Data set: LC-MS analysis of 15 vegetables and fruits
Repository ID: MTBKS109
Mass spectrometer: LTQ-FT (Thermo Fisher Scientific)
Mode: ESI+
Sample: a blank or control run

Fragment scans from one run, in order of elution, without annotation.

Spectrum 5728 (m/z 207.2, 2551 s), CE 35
189.0 11.4
179.0 3.4
165.9 7.0
160.9 3.2
151.0 100.0
149.0 3.4
145.0 35.9
132.9 59.9
107.0 5.7
88.8 26.0

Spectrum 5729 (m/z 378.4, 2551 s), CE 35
363.3 7.6
361.2 17.5
360.4 16.3
336.8 12.3
333.2 100.0
332.6 20.1
315.1 15.1
307.1 7.9
297.0 17.0
217.0 5.1

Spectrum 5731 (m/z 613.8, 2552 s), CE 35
596.1 100.0
595.1 68.6
482.7 23.0
455.3 74.4
415.3 42.4
350.9 26.3
309.1 19.7
307.1 66.9
301.7 25.5
235.0 30.8

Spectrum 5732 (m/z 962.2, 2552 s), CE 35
962.4 100.0
944.4 36.1
916.9 19.8

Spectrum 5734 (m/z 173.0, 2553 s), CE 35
155.0 5.1
149.8 2.3
131.8 100.0
94.9 4.1
76.8 2.6

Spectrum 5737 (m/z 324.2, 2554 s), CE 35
268.1 100.0
212.1 4.2

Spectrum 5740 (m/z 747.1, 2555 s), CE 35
747.0 70.3
728.8 57.4
727.8 100.0
714.4 25.9
696.7 23.5
690.3 37.6
640.3 23.5
606.3 23.7
398.3 42.5
265.1 69.1

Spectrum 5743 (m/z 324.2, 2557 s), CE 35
268.1 100.0
212.0 3.6

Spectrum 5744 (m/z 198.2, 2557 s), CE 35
121.0 58.5
110.9 34.2
107.0 68.5
99.9 34.1
96.9 100.0
94.9 49.3
92.9 47.1
82.8 94.5
80.9 52.1
68.9 39.6

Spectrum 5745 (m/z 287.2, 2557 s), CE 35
269.1 100.0
246.0 18.1
241.1 13.1
231.1 12.8
229.2 14.3
225.0 18.1
213.1 15.3
199.2 12.9
177.0 20.7
148.7 15.3

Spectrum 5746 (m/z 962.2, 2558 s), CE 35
944.6 51.1
915.6 36.0
900.5 100.0
763.0 29.2

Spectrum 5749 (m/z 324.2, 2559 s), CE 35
268.1 100.0
212.1 3.6

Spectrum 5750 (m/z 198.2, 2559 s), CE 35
120.9 47.6
110.8 34.3
107.0 41.4
99.9 32.9
96.8 92.7
94.9 59.4
92.9 52.2
82.9 100.0
80.9 49.9
68.9 34.3

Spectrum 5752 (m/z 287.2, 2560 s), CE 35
269.1 100.0
251.1 11.4
246.1 38.8
241.1 16.7
231.2 12.1
225.0 16.3
222.9 12.1
199.0 9.5
177.1 18.8
163.0 18.3

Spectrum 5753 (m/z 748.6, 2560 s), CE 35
748.8 34.5
731.6 32.3
727.5 67.1
724.4 95.2
714.8 91.6
702.1 53.2
661.6 32.4
583.5 100.0
387.3 35.6
309.5 27.8

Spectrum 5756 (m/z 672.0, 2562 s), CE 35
654.3 67.3
630.6 25.7
625.6 100.0
508.9 55.0
455.2 51.0
433.9 25.7
397.0 28.4
365.2 30.9
364.5 18.2
357.7 36.4

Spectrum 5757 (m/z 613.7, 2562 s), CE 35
613.8 28.9
595.2 39.8
585.1 29.2
572.9 27.4
567.6 50.9
455.1 62.7
415.2 36.3
307.4 100.0
306.4 39.5
177.0 33.4

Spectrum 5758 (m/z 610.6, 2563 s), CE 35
610.8 56.2
592.7 100.0
556.8 18.4
355.1 63.8
313.0 18.7
306.0 35.0
305.3 83.4
303.4 40.6
283.5 30.8
267.0 54.0

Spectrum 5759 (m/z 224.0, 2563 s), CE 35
208.0 6.8
207.1 15.0
206.2 10.0
200.8 6.8
182.9 100.0
182.2 8.6
180.9 3.7
179.5 3.1
177.9 5.0

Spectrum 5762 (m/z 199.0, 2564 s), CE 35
181.1 34.1
157.9 63.2
120.9 52.2
111.0 60.1
107.0 50.6
97.0 89.0
82.9 100.0
80.9 33.5
78.9 36.9
68.9 32.7

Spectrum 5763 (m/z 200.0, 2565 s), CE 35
182.0 4.0
158.8 100.0
112.0 2.1
95.9 2.4

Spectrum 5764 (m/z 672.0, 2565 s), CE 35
654.3 92.1
652.0 100.0
636.1 32.5
633.7 68.6
627.4 89.9
580.9 39.9
429.0 37.8
371.3 37.6
283.4 45.0
256.9 38.0

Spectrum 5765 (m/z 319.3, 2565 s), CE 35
301.2 100.0
291.1 9.9
277.1 12.5
261.2 17.5
256.9 13.7
179.0 97.2
165.0 10.3
141.0 15.1
138.9 19.4
116.9 19.3

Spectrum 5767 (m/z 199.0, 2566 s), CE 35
157.9 100.0
121.0 41.9
110.9 82.2
107.0 49.2
96.9 91.6
94.9 40.0
93.0 43.6
83.0 76.5
80.8 45.3
68.9 48.0

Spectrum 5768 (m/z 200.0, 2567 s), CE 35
182.0 6.5
158.9 100.0
83.9 3.1

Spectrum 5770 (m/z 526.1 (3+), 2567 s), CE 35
778.8 22.7
727.8 27.0
509.2 40.2
508.2 62.5
484.9 59.4
385.3 25.2
367.2 100.0
327.2 26.7
308.9 26.0
177.2 35.6

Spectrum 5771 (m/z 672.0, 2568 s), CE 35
655.2 25.2
654.4 27.8
653.6 100.0
615.9 33.7
576.4 35.4
524.1 44.3
513.3 30.7
415.2 50.2
213.0 38.6
198.8 65.2

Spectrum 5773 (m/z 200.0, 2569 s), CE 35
182.0 4.8
172.1 2.3
158.9 100.0
111.0 2.7
83.9 2.9

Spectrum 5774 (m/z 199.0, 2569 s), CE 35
181.1 46.5
157.9 78.0
120.9 36.6
110.9 53.4
106.9 52.0
97.0 79.2
94.9 36.2
82.9 100.0
80.9 36.0
68.9 43.4

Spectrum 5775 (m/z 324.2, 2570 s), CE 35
308.3 2.4
307.4 6.4
269.1 100.0
268.2 27.1
267.1 2.0
213.2 2.7

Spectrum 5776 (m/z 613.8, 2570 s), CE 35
613.4 77.0
578.8 29.2
572.5 28.2
567.7 26.3
566.5 39.4
472.8 22.1
455.2 56.6
349.5 21.6
325.3 32.6
307.3 100.0

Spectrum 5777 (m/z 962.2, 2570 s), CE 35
961.9 13.9
944.6 21.5
935.8 11.4
916.3 18.8
895.9 100.0
862.6 11.3

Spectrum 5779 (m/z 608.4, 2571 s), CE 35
591.2 100.0
563.3 2.7
547.4 3.6
371.4 2.1
353.4 3.4
309.4 2.6
283.5 2.2
265.2 2.7
254.9 3.6
221.0 3.0

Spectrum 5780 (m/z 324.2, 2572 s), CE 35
308.4 3.3
307.1 8.3
269.1 100.0
268.2 34.2
213.1 4.0

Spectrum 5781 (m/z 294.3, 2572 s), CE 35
276.9 3.2
276.1 8.3
274.3 2.4
271.0 2.9
252.9 4.5
251.4 2.0
249.9 2.5
249.0 100.0
231.2 2.0

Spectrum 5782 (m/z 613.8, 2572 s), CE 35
605.1 27.5
604.0 28.6
532.3 42.6
486.4 35.0
455.1 19.5
403.4 26.4
349.5 28.8
307.4 100.0
306.4 40.9
221.1 19.4

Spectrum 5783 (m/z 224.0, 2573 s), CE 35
208.0 3.1
207.2 12.8
206.1 4.3
200.7 5.9
182.9 100.0
178.0 2.6

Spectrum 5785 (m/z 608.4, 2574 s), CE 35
591.3 100.0
590.7 5.6
573.2 2.8
547.2 3.9
503.3 2.6
485.6 2.0
397.2 2.5
309.1 6.4

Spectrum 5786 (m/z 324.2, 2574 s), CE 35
308.3 2.7
307.1 5.3
269.2 100.0
268.1 26.6
213.0 2.7

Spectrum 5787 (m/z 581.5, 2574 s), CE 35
571.7 25.1
564.1 56.2
563.1 100.0
557.3 20.4
553.9 15.7
545.7 15.2
541.0 27.5
537.5 15.1
536.7 25.8
485.3 13.7

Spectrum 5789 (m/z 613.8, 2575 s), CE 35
613.5 100.0
596.2 13.8
595.1 14.6
589.7 9.3
572.6 9.2
553.4 14.3
550.8 23.2
484.0 9.5
454.9 28.8
305.4 12.5

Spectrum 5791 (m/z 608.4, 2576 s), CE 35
591.3 100.0
309.2 2.0

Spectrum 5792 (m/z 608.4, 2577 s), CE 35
592.2 100.0
591.2 9.1
582.8 3.0
567.5 3.0
564.2 2.6
548.3 4.2
478.5 2.8
265.2 2.9
255.3 2.9
177.1 2.8

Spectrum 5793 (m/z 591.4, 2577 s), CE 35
591.5 20.8
578.7 26.5
572.7 75.9
568.7 20.4
547.3 60.4
545.2 20.6
503.2 54.5
327.2 28.1
309.3 100.0
307.3 21.5

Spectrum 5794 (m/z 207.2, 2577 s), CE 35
189.0 12.8
178.9 3.7
166.0 6.8
150.9 100.0
145.0 31.3
133.0 47.5
119.1 2.5
107.0 4.0
100.9 2.1
88.9 25.0

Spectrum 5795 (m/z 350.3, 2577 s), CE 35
336.3 19.9
333.1 59.4
332.1 61.9
314.9 28.8
305.0 100.0
287.1 36.7
269.2 33.3
213.2 12.3
205.1 14.5
165.1 11.2

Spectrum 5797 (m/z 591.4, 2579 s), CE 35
573.2 35.2
547.2 22.1
526.6 19.6
503.3 36.1
441.6 18.9
405.7 11.3
353.1 43.1
309.1 100.0
220.8 11.0
177.0 11.8

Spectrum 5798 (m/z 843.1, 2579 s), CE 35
843.4 15.3
824.8 27.2
823.7 100.0
802.1 5.4
770.9 6.3
743.5 8.1
741.0 5.1

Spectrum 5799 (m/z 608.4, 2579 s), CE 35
592.1 100.0
591.1 15.8
589.2 4.4
567.6 4.2
564.0 2.7
538.7 3.3
460.6 3.0
265.1 4.4
231.8 2.4
221.0 3.6

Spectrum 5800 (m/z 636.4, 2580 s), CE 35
618.6 25.2
613.3 6.5
600.9 14.3
592.1 9.4
591.2 100.0
547.4 17.5
397.2 12.0
327.2 7.1
309.2 47.3
266.9 16.6

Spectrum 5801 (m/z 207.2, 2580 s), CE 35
189.0 15.3
179.0 2.1
165.9 8.5
164.9 4.4
161.1 2.2
151.0 100.0
145.0 32.9
133.0 47.8
107.0 3.5
88.9 21.2

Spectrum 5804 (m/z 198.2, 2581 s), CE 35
120.9 48.2
111.0 30.2
107.0 52.2
99.9 40.4
96.9 93.8
95.0 51.8
92.9 47.9
82.9 100.0
80.9 50.1
68.9 44.7

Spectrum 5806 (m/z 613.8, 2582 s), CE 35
613.4 93.8
596.0 32.8
575.2 22.7
567.4 17.9
455.0 44.5
409.0 17.1
397.2 14.8
349.3 23.9
309.4 35.3
307.4 100.0

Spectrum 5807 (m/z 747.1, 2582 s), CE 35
747.4 59.4
746.7 48.1
728.1 28.3
722.8 100.0
701.9 57.4
640.9 39.9
596.9 21.2
582.0 27.6
473.1 86.2
223.0 24.3

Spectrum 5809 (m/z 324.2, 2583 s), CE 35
268.1 100.0
212.0 3.8

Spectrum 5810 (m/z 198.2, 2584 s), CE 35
121.1 41.2
114.0 35.5
111.0 36.8
107.0 45.4
96.8 87.7
94.9 45.5
92.9 36.5
82.9 100.0
80.9 56.4
68.8 44.4

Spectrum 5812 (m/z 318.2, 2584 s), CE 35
306.4 23.4
303.7 11.6
300.1 100.0
290.1 13.5
276.9 35.4
274.8 12.5
273.0 58.0
272.1 11.8
262.2 11.8
237.0 15.0

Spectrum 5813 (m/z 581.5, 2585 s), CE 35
572.0 51.5
563.2 54.5
558.9 55.4
557.9 100.0
535.0 88.8
529.3 66.7
525.4 64.4
507.5 51.3
326.5 82.1
307.1 64.4

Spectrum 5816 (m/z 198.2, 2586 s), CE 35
121.0 54.6
114.0 42.2
111.0 47.3
107.0 66.2
96.9 93.6
94.9 48.8
92.9 40.4
82.9 100.0
80.9 54.3
68.8 57.9

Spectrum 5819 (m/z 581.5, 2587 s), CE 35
566.6 20.3
563.8 89.2
562.9 100.0
560.6 20.9
555.5 26.8
544.7 24.1
528.0 25.4
519.0 20.4
317.3 20.0
287.2 47.0

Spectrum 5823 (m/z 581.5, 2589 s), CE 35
563.9 100.0
562.9 39.0
560.7 35.0
553.0 36.3
545.7 36.2
449.3 84.2
440.5 36.6
435.4 26.9
320.5 39.7
313.7 78.3

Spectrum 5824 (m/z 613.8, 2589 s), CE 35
596.1 55.1
570.3 51.4
569.4 53.0
553.8 49.9
460.8 100.0
415.4 67.9
349.5 63.7
307.2 63.2
306.3 76.5
305.2 88.4

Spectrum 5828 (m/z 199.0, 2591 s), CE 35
181.1 56.1
158.0 100.0
121.0 73.4
110.9 75.0
107.0 65.6
96.9 83.7
94.9 47.4
82.9 76.4
80.8 64.8
68.8 47.7

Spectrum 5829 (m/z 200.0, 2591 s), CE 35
182.0 3.8
181.3 2.1
158.8 100.0
157.7 2.6
121.9 2.0
96.8 3.5

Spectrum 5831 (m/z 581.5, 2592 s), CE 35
578.6 27.2
564.0 72.4
563.1 72.4
561.7 18.4
539.7 31.2
538.5 20.8
535.4 100.0
522.1 20.3
417.8 59.4
399.8 31.0

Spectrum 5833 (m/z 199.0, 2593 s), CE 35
181.1 44.7
157.9 100.0
120.9 38.6
114.0 28.1
111.0 63.2
96.8 69.1
94.9 34.8
82.9 67.5
80.8 28.5
68.8 36.8

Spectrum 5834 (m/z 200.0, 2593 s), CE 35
181.9 6.4
158.8 100.0
122.1 2.0
99.9 2.2
95.9 2.5
84.0 2.2

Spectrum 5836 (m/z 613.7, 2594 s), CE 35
613.4 30.7
596.2 21.5
568.9 22.2
529.5 22.0
492.2 20.9
469.2 80.7
425.3 23.0
415.1 23.6
307.5 100.0
305.3 50.6

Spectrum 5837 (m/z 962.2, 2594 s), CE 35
948.5 100.0
934.9 34.2
920.4 60.9
918.9 89.2
871.4 93.7
804.3 20.8
800.2 47.9

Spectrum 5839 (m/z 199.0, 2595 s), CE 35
181.1 31.8
157.9 100.0
121.0 30.4
111.0 50.7
106.9 39.3
96.9 47.6
94.9 26.1
82.9 37.9
80.9 27.9
68.8 29.1

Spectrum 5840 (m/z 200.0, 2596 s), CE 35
181.7 5.5
158.8 100.0
98.0 2.2
83.1 2.6

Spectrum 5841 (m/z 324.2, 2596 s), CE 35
308.2 2.8
307.0 5.9
284.0 3.5
269.1 100.0
268.1 27.0
213.1 3.4

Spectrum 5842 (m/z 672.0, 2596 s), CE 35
653.4 100.0
635.9 15.0
627.4 36.3
549.8 14.4
531.3 30.3
409.4 14.9
389.6 23.6
381.2 19.7
338.4 30.8
192.2 41.2

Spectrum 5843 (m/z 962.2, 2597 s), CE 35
880.6 100.0

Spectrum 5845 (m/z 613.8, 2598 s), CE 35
606.0 34.9
596.2 26.0
595.4 88.7
585.0 26.5
567.0 63.7
552.9 31.3
415.3 32.1
349.4 40.5
307.3 100.0
306.5 29.4

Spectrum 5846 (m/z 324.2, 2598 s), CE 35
308.3 2.4
307.4 2.2
306.8 2.4
269.2 100.0
268.2 37.7
212.1 2.6

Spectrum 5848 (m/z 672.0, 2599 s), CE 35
667.7 46.0
654.1 68.2
635.9 47.5
627.8 25.7
626.8 100.0
625.9 49.1
597.0 31.5
567.4 60.0
322.3 47.0
223.2 47.8

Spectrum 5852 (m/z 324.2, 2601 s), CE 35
308.4 3.0
307.3 2.3
269.1 100.0
268.1 24.6
213.1 2.0
212.1 2.6

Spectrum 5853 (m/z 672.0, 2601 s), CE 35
655.1 94.4
654.4 58.4
653.0 76.0
647.2 100.0
626.5 51.5
625.6 97.9
564.1 51.3
513.1 86.3
455.2 80.5
233.1 40.1

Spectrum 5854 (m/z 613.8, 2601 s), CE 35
613.4 49.3
599.2 72.6
560.1 25.9
482.7 27.1
473.0 32.2
455.1 24.3
409.7 27.2
308.8 29.0
307.4 100.0
305.5 63.8

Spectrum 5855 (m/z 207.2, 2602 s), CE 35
189.0 12.5
179.0 3.2
165.9 3.5
160.8 3.0
151.0 100.0
144.9 30.1
132.9 47.9
106.8 4.3
100.8 2.1
88.9 20.2

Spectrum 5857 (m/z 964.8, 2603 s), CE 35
964.8 91.7
946.4 100.0
927.4 9.6
913.4 33.7
893.7 8.2
842.8 32.1
815.5 8.6
445.3 14.2
421.3 33.9

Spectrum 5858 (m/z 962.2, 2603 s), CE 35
909.3 100.0

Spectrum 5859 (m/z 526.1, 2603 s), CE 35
523.0 16.5
509.2 100.0
508.0 85.4
484.6 16.6
483.2 16.9
481.3 15.9
403.9 14.0
393.8 17.4
385.4 17.2
367.1 25.8

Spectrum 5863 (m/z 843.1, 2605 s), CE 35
840.4 36.5
797.7 25.7
796.5 50.9
712.9 19.2
563.1 50.3
430.1 100.0

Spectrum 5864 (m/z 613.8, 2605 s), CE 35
596.8 31.5
595.7 14.8
532.5 11.4
473.2 26.4
454.7 52.7
397.0 29.4
371.8 27.8
308.7 61.6
307.2 100.0
305.4 61.9

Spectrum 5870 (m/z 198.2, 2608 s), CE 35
128.0 37.6
121.0 62.0
106.9 48.9
99.9 38.8
96.8 100.0
94.9 44.9
93.0 42.9
82.9 92.6
80.9 48.8
68.9 41.4

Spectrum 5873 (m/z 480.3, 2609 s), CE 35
463.2 41.3
462.3 39.2
457.0 33.1
452.4 31.5
438.9 72.3
435.2 100.0
416.9 29.1
375.0 26.5
255.4 33.4
161.0 33.2

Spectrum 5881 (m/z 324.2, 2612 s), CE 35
268.1 100.0
212.0 3.1

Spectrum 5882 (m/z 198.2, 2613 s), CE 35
128.0 37.8
120.9 47.6
107.0 62.2
99.8 39.3
97.0 91.0
94.9 44.5
92.9 61.2
82.8 100.0
80.8 54.2
68.8 60.6

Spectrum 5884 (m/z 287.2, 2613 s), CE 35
269.2 100.0
259.2 8.5
255.2 10.6
246.0 15.8
245.1 11.3
213.1 8.1
185.0 10.3
176.9 12.6
149.0 13.2
147.0 8.4

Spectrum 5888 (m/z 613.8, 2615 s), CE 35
596.1 97.4
595.2 47.4
567.5 38.2
516.3 26.0
445.6 20.2
409.2 41.5
325.9 40.9
307.5 100.0
305.3 28.3
175.0 15.7

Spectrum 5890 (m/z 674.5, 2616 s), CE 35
662.9 40.9
657.4 40.7
656.1 64.6
653.8 32.9
646.9 42.6
637.8 60.9
630.4 36.4
629.6 100.0
387.6 39.6
271.0 37.1

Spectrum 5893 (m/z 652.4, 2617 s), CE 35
635.2 100.0
616.9 2.2
591.1 3.4
547.3 3.7
485.1 4.0
371.3 3.1
309.5 2.9

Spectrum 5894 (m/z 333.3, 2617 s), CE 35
315.1 45.8
291.8 16.8
287.1 29.3
271.4 10.0
270.2 11.2
256.8 26.2
193.0 100.0
141.0 31.5
139.0 15.8
117.0 22.4

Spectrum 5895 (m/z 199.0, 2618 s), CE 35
181.0 27.6
157.8 100.0
128.0 21.0
120.9 26.2
111.0 50.2
107.0 34.0
96.9 52.0
83.0 57.8
80.9 19.1
68.8 27.0

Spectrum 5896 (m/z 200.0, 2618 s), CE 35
182.1 3.5
158.9 100.0
158.0 5.2
83.0 2.2

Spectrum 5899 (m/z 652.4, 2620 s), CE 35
635.3 100.0
634.1 2.3
547.4 3.8
441.1 2.7
397.2 3.5
353.2 3.3
309.3 2.8
267.1 2.6
264.9 2.2

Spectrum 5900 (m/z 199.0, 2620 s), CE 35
158.0 53.5
157.4 60.1
111.0 84.8
106.9 87.2
97.0 86.1
95.0 72.7
92.9 66.3
82.9 100.0
80.8 58.8
68.9 51.0

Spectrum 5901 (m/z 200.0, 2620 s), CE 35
181.9 7.3
176.8 2.1
158.9 100.0
83.9 2.3

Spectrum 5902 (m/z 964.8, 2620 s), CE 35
930.6 61.5
921.4 96.0
838.7 100.0
625.2 49.0

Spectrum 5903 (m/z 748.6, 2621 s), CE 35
731.2 25.2
704.6 21.6
701.6 100.0
687.5 20.0
674.5 7.8
571.9 20.4
551.1 13.7

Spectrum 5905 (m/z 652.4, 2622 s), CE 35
652.6 4.1
635.2 100.0
634.6 5.4
617.3 2.0
591.5 2.3
309.1 3.7

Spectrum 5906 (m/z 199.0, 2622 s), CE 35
181.1 39.6
158.0 100.0
121.1 32.9
114.0 26.4
111.0 53.3
107.0 29.2
96.9 45.7
95.0 26.7
93.0 25.0
82.9 49.3

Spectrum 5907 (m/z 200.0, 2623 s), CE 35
181.9 3.9
158.9 100.0

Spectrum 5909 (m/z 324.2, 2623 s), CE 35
308.4 2.1
307.1 3.9
270.1 2.0
269.2 100.0
268.1 34.7
213.0 3.1
212.0 2.2

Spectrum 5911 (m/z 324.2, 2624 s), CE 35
308.3 2.5
307.2 5.6
279.0 2.1
269.1 100.0
268.1 33.1
213.1 3.2
212.0 2.3

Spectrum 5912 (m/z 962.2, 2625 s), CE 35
962.5 48.1
942.6 36.4
941.7 15.1
934.8 24.1
907.4 53.7
878.7 100.0
826.5 21.9
683.4 28.7
533.4 43.3
349.3 27.8

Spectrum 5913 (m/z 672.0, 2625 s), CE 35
601.9 68.1
597.6 100.0
563.2 38.9
530.8 41.0
513.3 52.9
455.2 64.6
427.0 51.1
311.0 59.1
279.1 34.1
265.0 79.6

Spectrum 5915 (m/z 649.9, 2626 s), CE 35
631.5 45.9
629.3 34.4
628.2 40.9
619.6 100.0
544.5 70.3
389.0 29.3
384.0 39.6
348.2 39.3
337.8 38.9
279.7 84.2

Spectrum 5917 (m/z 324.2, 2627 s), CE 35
307.2 6.0
283.8 2.5
269.2 100.0
268.1 29.9
213.1 2.8

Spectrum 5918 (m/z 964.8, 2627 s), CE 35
964.8 27.0
947.5 92.8
928.2 77.0
919.0 29.9
908.3 29.2
803.8 43.8
625.9 59.1
566.3 21.4
510.2 100.0
441.0 54.0

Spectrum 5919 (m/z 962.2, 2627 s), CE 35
916.6 46.6
892.2 74.1
861.6 100.0
649.6 35.8

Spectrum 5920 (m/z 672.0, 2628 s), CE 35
654.5 88.2
646.8 79.8
644.4 63.8
628.4 55.9
599.7 100.0
592.0 85.1
473.4 84.6
455.5 59.7
353.2 96.3
308.9 92.9

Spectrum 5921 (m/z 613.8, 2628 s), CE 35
596.9 43.1
585.6 24.5
415.2 38.5
403.0 25.1
357.2 51.7
349.5 43.6
346.4 33.6
308.4 22.9
307.4 100.0
306.2 39.0

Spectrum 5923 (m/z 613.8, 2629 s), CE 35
613.5 100.0
593.1 30.7
568.9 48.3
567.6 29.7
455.3 55.1
347.3 29.4
331.2 24.9
309.2 24.3
307.3 91.9
306.5 43.8

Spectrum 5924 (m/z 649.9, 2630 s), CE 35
649.8 31.3
643.0 42.3
631.3 100.0
623.2 94.3
599.9 49.7
591.2 32.4
551.9 46.4
547.3 35.8
534.1 53.9
491.1 32.8

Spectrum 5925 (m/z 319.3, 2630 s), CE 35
301.0 75.4
291.5 12.4
277.9 22.8
274.8 14.8
273.1 27.5
225.3 11.5
198.6 13.7
179.0 100.0
140.9 17.3
116.9 13.7
